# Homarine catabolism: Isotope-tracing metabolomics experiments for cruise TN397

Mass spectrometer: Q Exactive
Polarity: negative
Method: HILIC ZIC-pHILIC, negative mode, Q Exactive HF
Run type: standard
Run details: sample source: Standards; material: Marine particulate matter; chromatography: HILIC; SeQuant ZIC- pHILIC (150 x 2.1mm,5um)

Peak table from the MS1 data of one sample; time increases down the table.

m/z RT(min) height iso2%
184.9852 14.90 7.3e4 -
124.0536 14.90 4.6e4 -
112.9845 14.92 1.9e5 -
140.9740 14.92 6.5e4 -
211.0736 14.93 4.9e4 -
344.5422 14.93 4.4e4 -
79.9562 14.95 1.3e5 -
178.9501 14.95 9.6e4 -
61.0041 14.95 7.8e4 -
118.9410 14.96 6.8e4 -
99.0077 14.96 4.7e4 -
97.0033 14.96 4.2e4 -
243.1000 14.98 5.7e4 -
136.9391 14.99 3.6e5 -
98.9548 14.99 2.6e5 -
344.0406 14.99 1.8e5 -
107.0369 14.99 8.0e4 -
210.9080 14.99 7.5e4 -
212.9890 14.99 7.4e4 -
97.9584 14.99 7.2e4 -
103.0390 14.99 6.6e4 -
199.0622 14.99 6.4e4 -
216.8967 14.99 5.9e4 -
109.0509 14.99 4.3e4 -
191.0193 15.01 2.9e5 -
61.0268 15.01 9.0e4 -
98.9655 15.01 6.1e4 -
230.9996 15.03 7.0e4 -
85.0396 15.03 5.1e4 -
61.0168 15.04 1.2e5 -
138.9368 15.04 7.6e4 -
80.0242 15.04 6.0e4 -
152.9168 15.06 1.3e5 -
176.0824 15.07 6.7e4 -
123.0302 15.07 4.9e4 -
88.9869 15.09 7.3e4 -
122.0714 15.09 6.8e4 -
200.0575 15.09 5.6e4 -
93.0003 15.09 5.5e4 -
141.0661 15.09 4.1e4 -
61.0051 15.10 7.9e4 -
195.9055 15.10 4.8e4 -
94.9920 15.10 4.1e4 -
61.0271 15.12 8.7e4 -
135.0192 15.12 6.1e4 -
176.0573 15.12 5.9e4 -
117.0911 15.12 5.1e4 -
165.0408 15.12 4.4e4 -
123.0554 15.13 4.3e5 -
124.0506 15.13 4.0e5 -
137.0347 15.13 1.5e5 -
194.9302 15.15 8.9e4 -
68.0243 15.15 7.1e4 -
126.0187 15.15 5.8e4 -
118.9259 15.15 5.4e4 -
125.0711 15.15 4.3e4 -
118.0036 15.18 7.2e4 -
66.0166 15.18 6.7e4 -
121.0591 15.18 6.4e4 -
199.0621 15.18 6.3e4 -
115.0031 15.18 4.9e4 -
132.0387 15.18 4.6e4 -
103.0291 15.18 4.2e4 -
61.0011 15.19 5.2e5 -
205.1595 15.19 5.6e4 -
143.0706 15.19 5.4e4 -
85.0032 15.19 4.5e4 -
61.0272 15.21 9.8e4 -
135.0384 15.21 4.6e4 -
93.0196 15.23 5.5e4 -
92.0131 15.23 4.9e4 -
131.0435 15.24 5.2e4 -
61.1154 15.26 2.5e5 -
100.9982 15.26 4.4e4 -
98.9657 15.27 6.3e4 -
127.0391 15.27 4.1e4 -
108.0323 15.29 5.8e4 -
109.0509 15.29 5.1e4 -
82.9598 15.30 6.0e4 -
157.0114 15.30 4.9e4 -
230.1048 15.32 5.0e4 -
156.9423 15.35 4.6e4 -
114.0550 15.36 6.6e4 -
69.0163 15.36 5.0e4 -
207.0884 15.36 4.5e4 -
102.9876 15.36 4.3e4 -
213.0894 15.38 7.1e4 -
177.0412 15.38 6.4e4 -
94.9632 15.38 6.1e4 -
61.0094 15.38 5.5e4 -
158.0546 15.38 5.2e4 -
117.0911 15.38 5.0e4 -
155.0456 15.38 4.7e4 -
96.0192 15.38 4.2e4 -
118.9259 15.39 4.3e4 -
155.0356 15.41 6.7e4 -
203.0571 15.42 4.9e4 -
224.0943 15.44 4.3e4 -
61.0270 15.47 1.0e5 -
107.0369 15.47 9.9e4 -
61.0035 15.47 7.7e4 -
168.0773 15.47 5.2e4 -
255.1004 15.47 5.2e4 -
99.0439 15.47 4.4e4 -
113.0234 15.49 5.4e4 -
141.0661 15.49 5.3e4 -
108.0323 15.49 5.0e4 -
93.0196 15.49 4.3e4 -
207.9531 15.50 4.2e4 -
61.0360 15.53 9.6e4 -
213.0737 15.53 9.3e4 -
150.9587 15.53 6.3e4 -
170.0465 15.55 6.1e4 -
114.0550 15.59 5.6e4 -
149.9619 15.59 4.7e4 -
127.0139 15.59 4.4e4 -
80.9158 15.59 4.2e4 -
214.0808 15.61 9.6e4 -
93.9719 15.61 6.2e4 -
61.0168 15.64 9.4e4 -
99.0077 15.64 4.6e4 -
187.0733 15.64 4.5e4 -
166.9649 15.65 1.7e5 -
92.0130 15.67 5.6e4 -
208.9496 15.67 5.2e4 -
224.0942 15.67 4.2e4 -
110.0430 15.68 1.5e5 -
180.0773 15.68 8.0e4 -
165.0410 15.68 6.4e4 -
94.9920 15.68 4.6e4 -
182.0565 15.68 4.5e4 -
134.0545 15.68 4.3e4 -
124.0506 15.70 4.5e5 -
119.0241 15.70 1.8e5 -
161.0825 15.70 1.4e5 -
135.0191 15.70 8.3e4 -
188.0938 15.70 5.6e4 -
160.0702 15.70 5.3e4 -
229.0843 15.70 4.7e4 -
190.0617 15.70 4.3e4 -
137.0460 15.72 1.2e5 -
191.0933 15.72 8.9e4 -
131.0435 15.72 6.1e4 -
123.0383 15.72 5.4e4 -
109.0509 15.72 4.7e4 -
185.0463 15.72 4.6e4 -
93.0196 15.72 4.4e4 -
256.2364 15.75 4.5e4 -
99.0440 15.76 6.0e4 -
102.9876 15.76 5.9e4 -
115.0058 15.76 4.6e4 -
124.0506 15.79 4.2e5 -
171.1384 15.82 6.8e4 -
214.0803 15.84 7.8e4 -
146.0463 15.85 7.3e4 -
82.9598 15.85 6.4e4 -
243.1000 15.85 5.6e4 -
68.0243 15.85 4.9e4 -
107.0240 15.87 5.5e5 -
171.0670 15.87 5.0e5 -
124.0506 15.87 4.6e5 -
138.0664 15.87 3.4e5 -
94.0036 15.87 2.1e5 -
114.0186 15.87 1.9e5 -
113.0346 15.87 1.8e5 -
100.0393 15.87 1.7e5 -
135.0303 15.87 1.6e5 -
115.0139 15.87 1.1e5 -
188.0574 15.87 1.1e5 -
205.0728 15.87 9.4e4 -
84.0444 15.87 9.2e4 -
93.0276 15.87 9.1e4 -
116.0343 15.87 9.1e4 -
112.0506 15.87 7.9e4 -
200.0575 15.87 7.6e4 -
114.0550 15.87 6.2e4 -
127.0140 15.87 6.0e4 -
98.9657 15.87 5.6e4 -
113.0234 15.87 4.9e4 -
217.0728 15.87 4.7e4 -
149.0825 15.87 4.6e4 -
263.9121 15.87 4.1e4 -
230.1048 15.88 6.8e4 -
222.9296 15.88 4.9e4 -
151.0699 15.90 4.8e4 -
232.0840 15.90 4.2e4 -
127.0503 15.92 1.6e5 -
256.9468 15.92 4.8e4 -
95.0604 15.93 9.6e4 -
176.0460 15.93 7.6e4 -
103.0291 15.93 5.4e4 -
213.0738 15.95 9.1e4 -
192.9720 15.96 8.9e4 -
237.8712 15.98 6.9e4 -
238.8700 15.98 5.1e4 -
237.1242 15.98 4.6e4 -
215.0684 15.98 4.2e4 -
91.0120 15.99 4.6e4 -
187.0734 15.99 4.3e4 -
198.0782 16.01 2.0e5 -
151.0505 16.01 9.1e4 -
149.0541 16.01 9.1e4 -
93.0447 16.01 7.8e4 -
119.0479 16.01 5.9e4 -
141.0660 16.01 5.7e4 -
241.0847 16.01 5.1e4 -
217.0843 16.01 4.7e4 -
111.0553 16.02 5.3e5 -
124.0506 16.02 5.0e5 -
65.9974 16.02 4.7e5 -
99.0189 16.02 4.1e5 -
69.0082 16.02 4.1e5 -
147.0668 16.02 3.8e5 -
67.0289 16.02 3.3e5 -
125.0347 16.02 3.0e5 -
111.0190 16.02 2.7e5 -
187.0621 16.02 2.2e5 -
190.0730 16.02 2.0e5 -
110.0430 16.02 1.9e5 -
140.0457 16.02 1.7e5 -
98.0349 16.02 1.6e5 -
123.0190 16.02 1.5e5 -
184.0624 16.02 1.4e5 -
135.0667 16.02 1.4e5 -
210.0784 16.02 1.1e5 -
200.0939 16.02 1.1e5 -
196.0625 16.02 1.0e5 -
159.0304 16.02 8.8e4 -
182.0467 16.02 8.8e4 -
214.0804 16.02 8.5e4 -
85.0396 16.02 7.8e4 -
176.0824 16.02 7.8e4 -
68.0243 16.02 7.6e4 -
123.0302 16.02 7.2e4 -
149.0825 16.02 5.9e4 -
215.0937 16.02 5.7e4 -
207.0884 16.02 5.6e4 -
117.0911 16.02 5.3e4 -
240.8710 16.02 5.1e4 -
226.0734 16.02 5.0e4 -
146.0545 16.04 1.2e5 -
185.0827 16.04 1.2e5 -
183.0671 16.04 1.1e5 -
158.0716 16.04 9.7e4 -
121.0591 16.04 9.7e4 -
115.0503 16.04 8.2e4 -
158.0545 16.04 6.9e4 -
99.0553 16.04 6.6e4 -
94.9631 16.04 6.1e4 -
109.0033 16.04 6.1e4 -
96.0318 16.04 5.1e4 -
156.0560 16.05 1.1e5 -
240.0892 16.05 6.5e4 -
176.0654 16.05 4.6e4 -
133.9842 16.07 1.7e5 -
61.0361 16.07 1.2e5 -
113.0234 16.07 4.1e4 -
94.0287 16.08 2.2e5 -
179.0569 16.08 1.1e5 -
117.0448 16.08 8.6e4 -
164.9388 16.08 4.2e4 -
129.0296 16.10 9.2e4 -
112.0142 16.10 5.4e4 -
168.0772 16.11 5.9e4 -
124.0587 16.11 4.1e4 -
225.0893 16.13 1.1e5 -
176.0572 16.13 8.4e4 -
155.0454 16.13 7.1e4 -
82.0481 16.13 5.2e4 -
211.0735 16.14 8.9e4 -
177.0412 16.14 7.1e4 -
141.0297 16.14 5.6e4 -
94.9920 16.14 5.0e4 -
156.0406 16.14 4.2e4 -
162.0666 16.16 3.7e5 -
96.0556 16.16 2.6e5 -
138.0300 16.16 1.4e5 -
178.0616 16.16 1.2e5 -
239.1054 16.16 6.0e4 -
217.0729 16.16 5.9e4 -
89.9797 16.16 5.4e4 -
190.0618 16.16 5.2e4 -
220.0837 16.16 5.2e4 -
160.0702 16.16 5.0e4 -
173.0826 16.17 2.6e5 -
134.0715 16.17 2.2e5 -
133.0591 16.17 1.3e5 -
151.0617 16.17 1.1e5 -
213.0891 16.17 1.1e5 -
185.0463 16.17 7.3e4 -
137.9397 16.19 1.2e5 -
135.0384 16.19 6.0e4 -
197.0829 16.19 4.6e4 -
116.0244 16.21 3.0e5 -
170.0467 16.21 6.8e4 -
123.0383 16.21 6.5e4 -
96.0193 16.21 6.0e4 -
208.9498 16.21 5.3e4 -
119.0241 16.22 2.6e5 -
61.0270 16.22 1.2e5 -
125.0711 16.22 8.7e4 -
213.0737 16.22 8.0e4 -
98.9658 16.22 7.6e4 -
168.0408 16.22 6.3e4 -
143.0705 16.22 5.7e4 -
108.0557 16.24 2.1e5 -
191.0570 16.24 1.1e5 -
214.0801 16.24 8.3e4 -
150.0665 16.25 5.4e5 -
121.0397 16.25 4.2e5 -
146.0715 16.25 2.8e5 -
160.0509 16.25 2.7e5 -
137.0347 16.25 2.5e5 -
172.0622 16.25 2.4e5 -
161.0462 16.25 2.4e5 -
160.0621 16.25 1.6e5 -
158.0465 16.25 1.5e5 -
119.0605 16.25 1.5e5 -
117.0198 16.25 1.4e5 -
142.0402 16.25 1.3e5 -
165.0775 16.25 1.3e5 -
155.0356 16.25 1.2e5 -
150.0301 16.25 1.2e5 -
147.0304 16.25 1.1e5 -
193.0728 16.25 1.1e5 -
72.9919 16.25 1.1e5 -
228.0890 16.25 1.1e5 -
115.0291 16.25 1.1e5 -
158.0352 16.25 8.7e4 -
199.0621 16.25 8.4e4 -
119.0353 16.25 8.4e4 -
172.0510 16.25 7.8e4 -
147.0556 16.25 7.5e4 -
118.0037 16.25 7.5e4 -
241.0846 16.25 7.2e4 -
162.0302 16.25 6.7e4 -
85.0032 16.25 6.7e4 -
99.0553 16.25 6.6e4 -
112.0506 16.25 6.3e4 -
108.0323 16.25 6.1e4 -
123.0667 16.25 6.0e4 -
203.0571 16.25 5.9e4 -
141.0199 16.25 5.3e4 -
178.0729 16.25 4.9e4 -
159.0669 16.27 5.2e5 -
108.0193 16.27 4.9e5 -
175.0619 16.27 4.3e5 -
186.0780 16.27 3.3e5 -
177.0776 16.27 2.9e5 -
189.0777 16.27 2.7e5 -
146.0352 16.27 2.2e5 -
135.0555 16.27 2.1e5 -
173.0463 16.27 1.9e5 -
114.0186 16.27 1.8e5 -
120.0193 16.27 1.7e5 -
110.0237 16.27 1.4e5 -
204.0887 16.27 1.1e5 -
174.0780 16.27 1.0e5 -
157.0114 16.27 8.0e4 -
255.1001 16.27 6.5e4 -
229.0845 16.27 6.0e4 -
232.0841 16.27 5.8e4 -
187.0733 16.27 5.8e4 -
201.0890 16.27 5.4e4 -
144.0559 16.28 2.5e5 -
99.9247 16.28 8.6e4 -
146.0464 16.28 5.0e4 -
89.0134 16.30 2.6e5 -
94.9632 16.30 6.6e4 -
93.0003 16.30 5.4e4 -
219.0884 16.30 5.2e4 -
136.0142 16.30 4.5e4 -
223.0737 16.30 4.3e4 -
143.0355 16.31 9.2e4 -
149.0348 16.31 5.8e4 -
122.0544 16.31 4.6e4 -
132.0387 16.33 7.0e4 -
242.1048 16.33 5.5e4 -
144.0195 16.33 5.3e4 -
205.1595 16.34 6.4e4 -
112.0394 16.36 1.2e5 -
137.0711 16.36 6.8e4 -
125.0711 16.36 6.5e4 -
109.9410 16.36 5.9e4 -
164.0571 16.36 5.8e4 -
61.0012 16.37 4.1e5 -
202.0731 16.37 2.0e5 -
164.0459 16.37 1.7e5 -
92.0324 16.37 1.4e5 -
213.0893 16.37 1.1e5 -
126.0299 16.37 7.0e4 -
172.0703 16.37 6.0e4 -
215.0936 16.37 4.7e4 -
182.0564 16.37 4.1e4 -
61.0033 16.39 7.6e4 -
137.9397 16.41 1.7e5 -
164.0653 16.41 7.8e4 -
122.0714 16.44 7.5e4 -
124.0506 16.47 4.8e5 -
149.0461 16.47 3.1e5 -
